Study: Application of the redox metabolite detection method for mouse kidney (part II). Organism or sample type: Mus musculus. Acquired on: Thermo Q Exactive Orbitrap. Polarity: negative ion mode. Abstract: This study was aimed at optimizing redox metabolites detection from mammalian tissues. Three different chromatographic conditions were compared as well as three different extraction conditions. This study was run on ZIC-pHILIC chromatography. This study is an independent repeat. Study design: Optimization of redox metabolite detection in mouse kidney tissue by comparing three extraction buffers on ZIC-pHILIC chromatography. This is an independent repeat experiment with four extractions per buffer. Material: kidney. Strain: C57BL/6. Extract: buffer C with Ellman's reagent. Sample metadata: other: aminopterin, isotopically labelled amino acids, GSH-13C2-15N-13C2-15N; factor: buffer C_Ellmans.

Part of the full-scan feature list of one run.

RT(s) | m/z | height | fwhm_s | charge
11 | 116.929 | 1.6e6 | 10 | -
18 | 143.108 | 1.1e6 | 13 | -
23 | 116.928 | 1.4e6 | 6 | -
30 | 143.108 | 1.1e6 | 22 | -
59 | 94.981 | 6.9e6 | 9 | -
66 | 94.981 | 7.1e6 | 9 | -
86 | 94.981 | 7.4e6 | 11 | -
86 | 100.986 | 9.9e5 | 11 | -
102 | 94.981 | 7.6e6 | 10 | -
105 | 865.508 | 2.7e6 | 9 | 1
105 | 810.533 | 1.9e6 | 7 | 1
105 | 461.249 | 1.0e6 | 7 | 2
107 | 747.521 | 2.8e6 | 12 | 1
107 | 885.554 | 1.1e6 | 9 | 1
110 | 311.169 | 1.0e6 | 11 | 1
111 | 534.489 | 1.0e6 | 10 | 1
111 | 325.184 | 1.0e6 | 13 | -
111 | 327.233 | 2.9e7 | 9 | 1
111 | 283.264 | 2.4e7 | 10 | 1
111 | 866.560 | 5.7e6 | 17 | 1
111 | 852.581 | 4.4e6 | 17 | 1
111 | 298.943 | 4.0e6 | 7 | 1
111 | 305.248 | 3.0e6 | 10 | -
111 | 265.148 | 1.8e6 | 10 | -
111 | 843.564 | 1.2e6 | 16 | -
111 | 766.544 | 1.0e6 | 25 | -
111 | 269.248 | 1.0e6 | 9 | -
111 | 762.512 | 9.9e5 | 15 | 1
112 | 329.249 | 2.2e6 | 10 | 1
112 | 303.233 | 2.6e7 | 10 | 1
112 | 281.248 | 2.6e7 | 10 | 1
112 | 301.217 | 1.9e6 | 10 | 1
114 | 279.233 | 2.0e7 | 10 | 1
115 | 255.233 | 7.5e7 | 10 | 1
115 | 226.018 | 6.8e6 | 11 | -
115 | 253.217 | 5.2e6 | 9 | 1
115 | 333.013 | 5.0e6 | 9 | 1
115 | 242.013 | 2.8e6 | 10 | -
115 | 277.217 | 1.5e6 | 10 | 1
115 | 422.996 | 7.1e7 | 10 | 1
115 | 379.007 | 2.8e7 | 10 | 1
115 | 153.997 | 6.1e6 | 12 | 1
115 | 350.975 | 5.2e6 | 10 | 1
115 | 227.202 | 3.2e6 | 10 | 1
115 | 374.245 | 2.3e6 | 10 | -
115 | 306.985 | 2.3e6 | 10 | 1
115 | 842.561 | 2.0e6 | 16 | -
115 | 818.559 | 1.9e6 | 17 | 1
115 | 347.034 | 1.3e6 | 9 | 1
115 | 820.574 | 1.1e6 | 23 | -
116 | 408.981 | 3.2e7 | 10 | 1
117 | 364.991 | 1.4e7 | 10 | 1
117 | 318.998 | 3.8e6 | 9 | 1
117 | 227.997 | 1.5e6 | 9 | 1
118 | 393.022 | 1.0e6 | 10 | 1
118 | 212.002 | 2.7e6 | 13 | 1
118 | 199.170 | 1.9e6 | 10 | 1
118 | 152.989 | 9.8e5 | 12 | -
119 | 547.963 | 2.0e6 | 9 | -
121 | 619.291 | 1.4e6 | 12 | 1
121 | 599.321 | 2.2e6 | 15 | 1
123 | 524.278 | 2.2e6 | 15 | 1
123 | 258.008 | 1.3e6 | 7 | 1
123 | 500.278 | 1.0e6 | 13 | -
123 | 480.310 | 9.9e5 | 18 | 1
124 | 185.155 | 1.1e6 | 12 | 1
125 | 584.358 | 4.9e6 | 18 | 1
125 | 230.997 | 9.0e6 | 9 | 1
125 | 201.023 | 3.3e6 | 9 | 1
127 | 321.044 | 2.1e6 | 9 | 1
127 | 452.279 | 1.1e6 | 15 | -
127 | 157.123 | 3.3e6 | 15 | 1
127 | 582.343 | 1.7e6 | 16 | -
128 | 171.139 | 2.4e7 | 12 | 1
128 | 165.041 | 2.1e6 | 10 | 1
130 | 556.327 | 1.4e7 | 15 | 1
130 | 580.327 | 2.5e6 | 15 | 1
130 | 409.236 | 2.0e6 | 16 | -
131 | 143.108 | 3.6e6 | 10 | 1
134 | 185.987 | 1.1e6 | 12 | -
136 | 346.051 | 8.4e6 | 9 | 1
136 | 302.061 | 1.6e6 | 10 | 1
139 | 129.092 | 1.4e6 | 10 | 1
140 | 153.019 | 1.1e6 | 9 | -
142 | 94.981 | 8.5e6 | 34 | -
143 | 115.076 | 1.1e6 | 66 | -
144 | 120.999 | 1.3e7 | 7 | -
146 | 125.988 | 8.4e6 | 6 | 1
146 | 172.098 | 7.1e6 | 6 | 1
146 | 192.012 | 3.4e6 | 7 | 1
146 | 503.981 | 1.3e6 | 5 | 1
147 | 236.002 | 2.0e6 | 6 | 1
147 | 515.981 | 1.6e6 | 6 | 1
147 | 381.001 | 1.2e6 | 5 | 1
147 | 135.056 | 1.2e8 | 6 | -
147 | 155.986 | 3.2e7 | 7 | 1
147 | 199.976 | 1.1e7 | 7 | 1
147 | 237.052 | 1.0e7 | 4 | 1
147 | 165.067 | 8.3e6 | 7 | 1
147 | 254.698 | 5.8e6 | 6 | 3
